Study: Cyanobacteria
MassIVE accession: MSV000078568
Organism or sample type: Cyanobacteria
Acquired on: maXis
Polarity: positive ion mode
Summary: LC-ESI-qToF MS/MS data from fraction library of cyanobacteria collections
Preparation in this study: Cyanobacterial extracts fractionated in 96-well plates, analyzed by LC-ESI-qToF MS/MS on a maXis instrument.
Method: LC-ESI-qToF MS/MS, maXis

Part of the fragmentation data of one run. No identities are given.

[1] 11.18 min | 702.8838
major [above 10% of base peak] | 158.964; 160.968; 195.002; 226.951; 294.940; 362.922; 430.913; 431.918; 498.897; 533.318; 566.887; 569.384; 634.878
minor [below 10%] | 90.976; 200.948; 227.002; 242.932; 285.129; 321.207; 431.010; 487.285; 511.880; 570.358; 580.858; 654.797; 698.951; 699.740; 700.483

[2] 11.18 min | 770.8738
major [above 10% of base peak] | 158.959; 226.950; 227.955; 362.924; 430.914; 431.912; 498.896; 566.886; 634.867
minor [below 10%] | 156.985; 158.984; 186.870; 227.026; 263.126; 304.254; 327.246; 354.275; 408.950; 474.453; 485.989; 488.859; 494.572; 499.905; 508.535; 569.840; 636.816; 767.507; 768.799

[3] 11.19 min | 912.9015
major [above 10% of base peak] | 226.952; 494.563; 495.568; 496.573; 589.273; 675.313
minor [below 10%] | 158.967; 176.027; 242.923; 243.938; 302.199; 313.185; 413.798; 415.947; 430.903; 467.542; 523.600; 533.261; 534.277; 560.292; 561.254; 580.312; 643.104; 678.699; 745.855; 809.801; 833.827; 910.567

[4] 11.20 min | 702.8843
major [above 10% of base peak] | 158.963; 226.950; 362.923; 430.913; 432.920; 498.903; 499.905; 566.889
minor [below 10%] | 90.975; 112.072; 159.962; 163.040; 181.128; 275.173; 294.942; 415.322; 419.339; 432.835; 434.885; 445.294; 458.297; 520.363; 544.844; 562.070; 568.929; 584.487; 633.075; 669.986

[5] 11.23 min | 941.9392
major [above 10% of base peak] | 158.965; 226.949; 329.041; 362.921; 432.925; 438.500; 439.506; 441.294; 494.568; 520.583; 522.597; 523.597; 524.600; 634.883; 770.843; 832.735; 908.799; 939.798
minor [below 10%] | 128.150; 294.938; 318.857; 340.171; 341.214; 430.918; 465.800; 487.319; 524.835; 684.794

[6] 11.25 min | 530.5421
major [above 10% of base peak] | 158.963; 162.941; 189.009; 226.951; 227.089; 232.125; 259.125; 281.293; 283.826; 288.259; 327.904; 347.967; 390.376; 414.769; 420.888; 430.915; 458.376; 469.799; 474.378; 498.889; 509.477; 527.852; 528.549; 528.598

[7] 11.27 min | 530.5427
major [above 10% of base peak] | 158.966; 200.953; 201.091; 226.950; 241.163; 352.852; 362.852; 362.922; 398.364; 430.917; 469.795; 498.912; 527.308; 528.551

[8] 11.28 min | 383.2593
major [above 10% of base peak] | 259.146; 315.209; 342.220; 343.221; 344.219; 345.221
minor [below 10%] | 103.955; 134.982; 146.117; 161.043; 175.051; 193.072; 202.032; 217.098; 218.102; 219.113; 223.099; 231.112; 234.137; 245.135; 247.126; 261.147; 270.124; 273.162; 274.172; 275.157; 315.245; 317.213

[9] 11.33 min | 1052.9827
major [above 10% of base peak] | 226.949; 430.905; 467.528; 522.594; 523.599; 569.384; 678.412
minor [below 10%] | 158.964; 227.956; 228.949; 323.142; 328.889; 336.918; 362.924; 366.340; 378.888; 431.906; 447.899; 468.290; 518.555; 519.358; 523.703; 578.882; 810.812; 908.792; 912.744; 986.641; 1007.746

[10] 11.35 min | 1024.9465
major [above 10% of base peak] | 158.961; 226.951; 327.872; 352.803; 362.926; 377.240; 430.907; 441.287; 494.563; 495.568; 522.592; 774.550
minor [below 10%] | 363.182; 439.505; 466.513; 470.904; 496.573; 502.881; 522.434; 535.171; 570.850; 714.255; 735.071; 844.752; 884.240; 892.938; 894.711; 982.719

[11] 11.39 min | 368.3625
major [above 10% of base peak] | 116.132; 142.014; 185.933; 252.932; 293.251; 299.226; 299.740; 301.256; 303.054; 321.937; 323.253; 325.397; 327.303; 330.320; 340.319; 366.220; 366.422

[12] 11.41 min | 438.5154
major [above 10% of base peak] | 129.088; 160.148; 182.203; 185.930; 190.106; 226.992; 237.209; 253.935; 371.250; 373.045; 373.137; 378.463; 381.341; 406.316; 407.308; 412.272; 434.719; 435.375; 436.432; 436.801

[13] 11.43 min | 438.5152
major [above 10% of base peak] | 184.886; 185.887; 212.237; 214.249; 231.843; 240.264; 252.033; 280.292; 288.174; 291.268; 300.963; 315.158; 342.206; 352.889; 362.923; 371.162; 372.161; 374.168; 401.245; 405.698; 406.199; 433.769; 435.392

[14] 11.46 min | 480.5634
major [above 10% of base peak] | 95.084; 99.114; 173.094; 242.280; 245.105; 252.862; 253.257; 270.323; 271.257; 413.271; 441.299; 442.308; 461.013; 478.340; 478.505; 478.553

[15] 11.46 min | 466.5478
major [above 10% of base peak] | 175.069; 184.881; 226.951; 228.269; 243.937; 270.313; 324.357; 352.807; 368.905; 375.193; 404.353; 428.134; 463.285; 463.495; 464.522

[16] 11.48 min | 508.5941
major [above 10% of base peak] | 158.961; 170.150; 172.168; 177.031; 226.949; 229.793; 232.896; 242.277; 256.263; 256.296; 270.311; 271.325; 284.292; 284.328; 298.923; 306.901; 354.285; 371.156; 388.690; 440.140; 441.295; 442.294; 443.293; 464.962; 469.320; 498.849; 505.523; 506.274

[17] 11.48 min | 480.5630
major [above 10% of base peak] | 158.154; 226.951; 229.274; 242.289; 256.258; 258.136; 294.931; 366.969; 370.846; 404.281; 407.923; 422.138; 437.221; 441.292; 442.305
minor [below 10%] | 478.534

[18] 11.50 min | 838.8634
major [above 10% of base peak] | 226.949; 362.924; 430.915; 498.897; 566.887; 634.877; 702.860
minor [below 10%] | 90.976; 158.961; 227.956; 291.203; 294.934; 431.909; 432.949; 433.911; 522.595; 564.543; 567.892; 568.881; 569.363; 670.859; 701.108; 701.630; 758.764; 770.836; 773.524; 774.527; 837.172

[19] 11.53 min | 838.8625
major [above 10% of base peak] | 158.961; 226.949; 227.953; 294.941; 362.927; 430.912; 498.902; 566.883; 702.861; 704.869; 770.837; 774.531; 782.722
minor [below 10%] | 395.231; 462.844; 494.563; 515.369; 517.273; 537.479; 540.923; 567.033; 567.890; 568.891; 626.842; 629.047; 634.858; 773.537; 836.723

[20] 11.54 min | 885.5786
major [above 10% of base peak] | 226.947; 232.902; 243.931; 273.184; 361.022; 362.928; 430.906; 456.844; 457.392; 466.512; 495.954; 515.247; 517.898; 566.887; 568.873; 575.282; 607.254; 609.257; 621.467; 703.254; 717.545; 786.820; 816.392; 825.526; 826.066; 827.536; 881.612; 883.565

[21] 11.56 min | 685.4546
major [above 10% of base peak] | 140.953; 158.964; 163.037; 216.929; 226.950; 350.970; 352.796; 354.885; 362.924; 379.922; 382.254; 391.840; 411.920; 480.733; 522.575; 530.824; 609.440; 615.597; 617.411; 618.514; 619.544; 621.464; 622.457; 628.598; 639.751; 666.623; 683.419; 683.521

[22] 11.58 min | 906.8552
major [above 10% of base peak] | 158.963; 226.949; 294.937; 362.003; 362.924; 430.914; 431.918; 494.564; 495.553; 566.880; 575.259; 606.325; 631.122; 661.306; 662.304; 702.874; 770.852; 838.819; 903.579; 904.565
minor [below 10%] | 227.956; 402.372; 522.611; 597.224; 650.784; 695.125; 902.560; 904.909

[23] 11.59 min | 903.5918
major [above 10% of base peak] | 158.961; 187.036; 218.924; 226.950; 294.943; 362.921; 430.911; 498.900; 520.237; 564.265; 566.885; 575.263; 576.276; 593.271; 593.853; 622.268; 623.285; 624.281; 634.647; 634.877; 635.264; 661.297; 662.300; 702.867; 770.851; 838.836; 900.741; 901.575

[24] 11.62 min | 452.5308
major [above 10% of base peak] | 162.939; 204.914; 228.269; 229.269; 249.915; 250.967; 254.288; 255.286; 259.020; 259.056; 270.314; 311.044; 351.187; 362.917; 382.158; 413.009; 449.367; 450.511

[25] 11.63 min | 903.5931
major [above 10% of base peak] | 158.963; 226.948; 362.927; 430.919; 521.248; 547.269; 566.889; 575.267; 576.268; 579.287; 606.271; 623.279; 624.288; 634.869; 661.304; 662.288; 702.862; 901.588
minor [below 10%] | 426.991; 478.289; 498.944; 528.853; 561.282; 591.249; 610.179; 636.886; 770.841; 839.879

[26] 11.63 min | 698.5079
major [above 10% of base peak] | 158.964; 226.949; 227.960; 265.253; 299.065; 311.291; 362.925; 430.915; 498.900; 566.889; 634.866; 696.510; 696.660
minor [below 10%] | 90.975; 181.045; 242.929; 294.942; 306.888; 363.930; 411.917; 423.003; 427.859; 443.270; 558.861; 630.533; 630.918; 695.404; 695.490

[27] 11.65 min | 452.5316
major [above 10% of base peak] | 158.959; 164.916; 226.952; 250.878; 312.330; 354.803; 371.157; 385.179; 410.472; 413.263; 436.369; 449.915; 450.244

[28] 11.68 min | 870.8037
major [above 10% of base peak] | 226.949; 430.911; 498.897; 566.890; 593.274; 702.858
minor [below 10%] | 158.959; 161.127; 268.954; 294.935; 326.874; 353.993; 362.926; 390.883; 420.884; 453.510; 468.872; 484.787; 505.289; 510.767; 552.166; 567.898; 605.516; 771.576; 776.837; 800.193; 802.300; 867.574

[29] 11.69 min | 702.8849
major [above 10% of base peak] | 158.962; 226.951; 227.952; 294.934; 362.921; 430.914; 498.899; 500.909; 566.886; 698.996
minor [below 10%] | 115.071; 188.963; 214.935; 345.167; 354.840; 366.907; 379.017; 430.040; 431.916; 566.765; 577.519; 634.886; 697.136; 699.441; 699.479; 699.971; 700.513; 702.875

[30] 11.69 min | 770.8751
major [above 10% of base peak] | 158.962; 226.949; 362.924; 430.912; 498.902; 499.901; 566.887; 634.876; 636.901; 706.640
minor [below 10%] | 90.969; 218.910; 243.932; 285.038; 294.943; 320.857; 325.222; 343.226; 363.920; 376.803; 417.007; 423.318; 430.824; 467.369; 500.912; 568.377; 573.475; 703.515

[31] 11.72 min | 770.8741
major [above 10% of base peak] | 158.961; 226.949; 228.958; 362.924; 430.914; 431.919; 498.901; 566.881; 634.879; 702.856; 768.760
minor [below 10%] | 154.163; 218.919; 227.955; 229.962; 271.162; 283.257; 340.318; 363.918; 472.891; 494.545; 499.911; 559.430; 567.881; 635.875; 701.236; 706.469; 707.612

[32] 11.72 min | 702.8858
major [above 10% of base peak] | 158.961; 226.951; 227.953; 345.156; 362.926; 430.910; 431.911; 433.916; 498.904; 566.887; 698.979; 699.488; 700.538
minor [below 10%] | 112.067; 206.885; 294.945; 319.159; 388.836; 419.277; 425.212; 432.916; 495.566; 633.435; 634.867; 640.769; 692.834; 699.580; 700.589

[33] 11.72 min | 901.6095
major [above 10% of base peak] | 158.961; 226.949; 362.928; 430.901; 480.546; 515.245; 519.232; 520.234; 520.270; 548.267; 559.228; 560.238; 561.250; 562.260; 575.259; 578.290; 579.301; 595.290; 604.252; 622.274; 623.287; 624.282; 634.873; 661.299; 662.308; 663.309; 702.857; 770.850

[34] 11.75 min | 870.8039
major [above 10% of base peak] | 226.950; 294.944; 362.928; 363.916; 395.956; 406.926; 430.912; 446.879; 498.904; 566.885; 679.013; 702.864; 760.794; 823.551; 832.279; 857.759
minor [below 10%] | 158.964; 320.867; 404.909; 431.943; 488.897; 499.912; 524.829; 533.256; 695.522; 707.676; 734.794; 826.736

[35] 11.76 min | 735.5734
major [above 10% of base peak] | 158.959; 226.950; 228.955; 242.925; 319.187; 362.923; 430.911; 431.909; 474.370; 498.905; 566.885; 670.967; 675.532
minor [below 10%] | 174.932; 294.948; 340.276; 363.936; 396.178; 442.858; 489.042; 500.379; 505.347; 522.588; 545.297; 693.765; 718.548; 732.665; 733.840

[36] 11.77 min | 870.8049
major [above 10% of base peak] | 74.042; 226.952; 227.952; 362.925; 430.912; 498.899; 566.892; 567.897; 593.268; 634.879; 868.601
minor [below 10%] | 158.966; 226.999; 261.158; 305.171; 329.256; 332.201; 379.924; 417.265; 499.904; 556.872; 595.275; 595.319; 604.449; 615.875; 624.788; 715.789; 733.642

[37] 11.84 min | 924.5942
major [above 10% of base peak] | 158.959; 226.947; 362.932; 508.583; 539.244; 540.243; 541.253; 616.263; 645.267; 646.284; 922.017
minor [below 10%] | 184.890; 294.937; 311.305; 367.960; 410.378; 447.904; 494.560; 498.907; 509.586; 557.232; 566.934; 647.299; 652.862; 667.785; 781.554; 788.530; 882.672

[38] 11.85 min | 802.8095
major [above 10% of base peak] | 135.115; 158.015; 158.965; 226.952; 261.163; 422.252; 430.915; 498.902; 522.587; 566.892; 702.848
minor [below 10%] | 227.952; 242.927; 274.962; 294.933; 330.253; 341.201; 355.101; 362.920; 372.203; 420.895; 431.922; 602.506; 630.346; 646.762; 732.035; 771.852; 800.683

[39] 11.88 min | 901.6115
major [above 10% of base peak] | 226.949; 560.242; 561.248; 562.253; 563.264; 573.247; 622.279; 623.285; 624.287; 625.293
minor [below 10%] | 430.915; 491.240; 498.900; 517.258; 518.256; 533.254; 546.253; 564.271; 574.253; 591.260; 605.274; 606.282; 661.298; 702.877; 770.863; 839.548; 840.543

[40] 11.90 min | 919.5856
major [above 10% of base peak] | 226.951; 275.113; 346.182; 362.926; 388.861; 430.925; 439.111; 447.900; 453.181; 515.772; 516.267; 520.295; 539.244; 540.243; 541.255; 545.295; 575.263; 576.280; 589.283; 637.314; 645.260; 646.268; 662.304; 842.559; 885.569; 901.538; 915.667; 917.569

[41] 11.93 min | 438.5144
major [above 10% of base peak] | 157.094; 169.165; 214.251; 216.934; 217.920; 232.898; 242.284; 256.906; 284.302; 315.788; 371.159; 372.168; 399.169; 406.203

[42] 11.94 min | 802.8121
major [above 10% of base peak] | 146.112; 158.959; 174.953; 181.958; 226.949; 227.970; 336.917; 362.928; 420.826; 430.912; 431.922; 498.893; 499.900; 506.335; 566.882; 634.885; 788.031
minor [below 10%] | 261.137; 357.137; 371.155; 420.887; 422.878; 428.924; 465.210; 592.818; 604.172; 765.482; 800.461

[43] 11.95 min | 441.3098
major [above 10% of base peak] | 438.500; 439.506
minor [below 10%] | 129.048; 252.097; 265.152; 306.887; 307.945; 315.153; 316.158; 326.065; 362.284; 371.172; 372.158; 438.222; 439.250; 439.372

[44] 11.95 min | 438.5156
major [above 10% of base peak] | 184.895; 226.963; 242.284; 270.304; 284.293; 303.078; 304.979; 305.164; 371.163; 373.161

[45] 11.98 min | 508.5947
major [above 10% of base peak] | 156.106; 158.974; 202.101; 226.952; 227.956; 242.944; 256.260; 256.299; 270.319; 287.062; 295.151; 306.891; 329.999; 330.853; 334.036; 371.165; 374.883; 430.912; 439.148; 441.305; 453.793; 482.814; 505.321; 505.516; 505.725; 506.410; 506.510; 506.567

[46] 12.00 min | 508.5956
major [above 10% of base peak] | 158.955; 226.945; 232.888; 252.876; 256.263; 270.317; 282.311; 407.174; 441.298; 442.308; 449.769; 456.834; 464.047; 489.473; 497.813; 506.273; 506.385; 506.443; 506.474; 506.562

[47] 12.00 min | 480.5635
major [above 10% of base peak] | 254.289; 311.336; 315.116; 322.866; 342.927; 382.405; 415.173; 439.138; 441.297; 441.346; 478.533

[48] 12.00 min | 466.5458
major [above 10% of base peak] | 158.964; 172.115; 226.950; 242.282; 252.272; 261.111; 294.943; 301.208; 320.866; 324.366; 376.882; 427.194; 430.914; 464.313; 464.521; 464.832

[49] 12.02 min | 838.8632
major [above 10% of base peak] | 158.958; 226.951; 362.926; 363.931; 430.913; 498.898; 566.891; 634.875; 702.862; 703.863; 770.846
minor [below 10%] | 227.958; 294.940; 298.969; 343.228; 395.257; 431.906; 476.997; 545.364; 557.121; 558.174; 568.893; 605.899; 632.168; 674.888; 748.728; 788.795; 834.638

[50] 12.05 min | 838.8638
major [above 10% of base peak] | 158.965; 226.950; 294.939; 362.925; 430.908; 498.894; 566.891; 634.874; 702.863
minor [below 10%] | 180.138; 200.953; 228.979; 242.931; 269.225; 311.001; 311.932; 354.889; 368.149; 437.184; 540.914; 568.887; 579.524; 585.452; 639.057; 702.811; 703.891; 767.716; 770.847

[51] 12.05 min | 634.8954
major [above 10% of base peak] | 158.961; 159.962; 165.161; 226.951; 294.941; 311.310; 362.923; 363.930; 405.739; 430.913; 432.914; 498.498; 498.904
minor [below 10%] | 226.915; 226.999; 227.962; 264.264; 307.156; 338.934; 389.861; 428.897; 495.579; 499.896; 567.138; 567.883; 569.383; 585.423; 599.399
